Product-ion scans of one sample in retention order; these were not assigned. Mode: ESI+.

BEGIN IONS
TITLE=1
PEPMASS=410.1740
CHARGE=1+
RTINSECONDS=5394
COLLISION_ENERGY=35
207.1221 9
208.0775 10
323.3366 7
340.1246 13
351.4272 15
352.3978 8
360.4316 13
364.3199 8
369.3257 9
378.2974 100
382.4293 12
391.3661 93
392.3699 68
400.2331 8
END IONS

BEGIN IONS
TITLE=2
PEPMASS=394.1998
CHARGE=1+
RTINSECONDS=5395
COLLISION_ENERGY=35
151.9771 100
178.0918 8
256.1242 35
265.0514 13
297.3472 11
304.3701 19
308.0356 11
313.1927 8
324.1234 11
348.2837 80
362.2969 38
366.4535 19
375.2801 73
376.2198 54
END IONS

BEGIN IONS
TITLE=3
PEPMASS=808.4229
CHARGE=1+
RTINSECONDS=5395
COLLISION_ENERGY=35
483.4769 3
496.4830 3
500.5438 2
566.6614 2
612.2849 5
643.4111 9
661.4638 18
679.2825 5
687.3300 5
715.3404 6
733.4531 5
746.3561 5
772.6248 2
790.3187 100
END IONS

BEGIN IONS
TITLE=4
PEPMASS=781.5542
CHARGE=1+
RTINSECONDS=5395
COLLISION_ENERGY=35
449.3894 35
495.3787 38
499.5362 49
521.0401 51
564.0236 58
605.2391 59
606.2880 43
618.8036 57
656.4703 35
706.4604 51
707.7692 91
743.9196 46
762.9671 57
763.8481 100
END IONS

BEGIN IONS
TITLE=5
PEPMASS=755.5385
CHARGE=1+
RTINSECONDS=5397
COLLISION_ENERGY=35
337.1096 82
365.2587 48
389.2972 64
390.6636 47
479.3488 45
492.7335 49
496.2304 41
501.4534 45
512.3498 78
521.1641 48
536.6711 48
655.0390 47
736.4186 100
737.3961 45
END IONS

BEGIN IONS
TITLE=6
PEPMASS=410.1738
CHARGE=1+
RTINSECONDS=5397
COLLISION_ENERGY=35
156.9685 5
185.1720 5
207.9600 7
229.9704 5
308.3466 7
309.2998 6
362.9408 5
364.0465 6
365.1471 8
367.3714 9
377.1294 9
378.2892 100
391.3534 80
392.3354 85
END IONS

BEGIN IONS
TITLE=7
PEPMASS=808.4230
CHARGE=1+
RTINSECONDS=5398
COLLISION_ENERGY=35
558.5178 4
612.2676 7
642.8007 3
643.4564 9
661.3946 18
679.2463 3
687.6015 3
715.3964 11
733.4108 6
744.0666 3
746.7219 3
772.4146 5
789.6807 9
790.3871 100
END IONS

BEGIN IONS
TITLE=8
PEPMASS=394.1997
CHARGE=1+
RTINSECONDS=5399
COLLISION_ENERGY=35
151.9397 100
154.9703 14
226.0003 18
256.0859 49
258.1840 15
265.1345 13
275.8101 11
305.3194 12
348.1352 83
350.3065 11
363.9022 12
366.2945 51
375.1721 40
376.2267 88
END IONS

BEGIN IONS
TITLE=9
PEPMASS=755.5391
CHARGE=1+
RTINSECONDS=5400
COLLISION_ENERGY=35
525.4280 26
555.2639 26
571.6313 27
583.1868 40
621.5923 48
626.5828 33
629.7468 27
639.5628 29
671.3129 27
692.7132 30
712.5591 27
723.5521 32
736.7144 100
737.6027 74
END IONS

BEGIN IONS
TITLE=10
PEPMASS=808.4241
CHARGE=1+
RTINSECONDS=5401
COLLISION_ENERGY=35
455.3917 2
558.4589 2
612.3292 3
643.3995 7
661.2777 12
679.3493 3
715.4330 9
733.3961 4
790.3128 100
END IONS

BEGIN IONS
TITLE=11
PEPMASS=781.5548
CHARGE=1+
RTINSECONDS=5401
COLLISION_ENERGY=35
323.2596 25
373.3008 23
608.9999 32
613.2224 45
644.2388 22
673.2382 38
696.6363 30
707.4682 32
715.4330 25
737.9655 27
743.9977 27
745.4970 35
758.1227 36
763.2503 100
END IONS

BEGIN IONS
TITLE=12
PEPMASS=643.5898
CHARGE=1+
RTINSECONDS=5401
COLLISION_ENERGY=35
343.2335 19
349.1401 23
350.4146 17
389.4485 19
401.2736 33
458.5011 29
491.0174 16
557.2783 22
560.4471 27
602.6602 16
613.1907 55
621.9558 14
625.0406 100
626.2224 45
END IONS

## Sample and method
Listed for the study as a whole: Petroselinum crispum, blank sample
Acquired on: LTQ-FT (Thermo Fisher Scientific)
Sample: cultivar: Paramount; tissue: root; treatment: cultivation shelf grown; organism: Petroselinum crispum
Study: LC-MS analysis of parsley
